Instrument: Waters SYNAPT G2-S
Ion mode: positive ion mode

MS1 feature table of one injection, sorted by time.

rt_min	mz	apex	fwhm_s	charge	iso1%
5.99	850.550	3.9e4	16	-	-
5.99	1045.002	2.7e4	20	-	-
5.99	1041.279	2.7e4	16	-	-
5.99	986.634	2.6e4	7	-	-
5.99	1103.001	2.5e4	12	-	-
5.99	1044.944	2.5e4	11	-	-
5.99	890.767	2.4e4	6	-	-
5.99	1056.905	2.3e4	16	-	-
5.99	1172.440	2.3e4	12	2	84
5.99	934.653	2.0e4	12	-	-
5.99	1168.688	1.7e4	4	-	-
5.99	1174.060	1.5e4	12	-	-
6.01	890.907	6.1e4	12	3	132
6.01	936.053	5.9e4	12	-	-
6.01	891.485	3.2e4	15	-	-
6.01	983.847	2.8e4	12	-	-
6.01	1038.620	2.4e4	11	3	115
6.01	1056.682	2.3e4	16	-	-
6.01	850.867	2.3e4	8	-	-
6.01	934.549	2.3e4	12	-	-
6.01	1042.668	2.2e4	10	-	-
6.01	1042.831	2.0e4	7	-	-
6.01	1105.064	1.9e4	10	-	-
6.01	1001.223	1.9e4	9	-	-
6.01	1174.000	1.7e4	9	-	-
6.03	891.290	6.5e4	12	-	-
6.03	891.339	5.8e4	14	-	-
6.03	850.597	5.0e4	14	-	-
6.03	1169.809	4.8e4	7	-	-
6.03	850.641	4.3e4	12	-	-
6.03	850.777	3.5e4	15	-	-
6.03	1102.764	3.2e4	7	1	78
6.03	1170.753	3.0e4	7	-	-
6.03	1103.944	2.8e4	8	1	82
6.03	1102.298	2.7e4	13	-	-
6.03	1118.892	2.6e4	12	-	-
6.03	1056.735	2.6e4	6	-	-
6.03	1172.873	2.4e4	5	-	-
6.03	986.375	2.3e4	12	-	-
6.03	1038.556	2.2e4	10	-	-
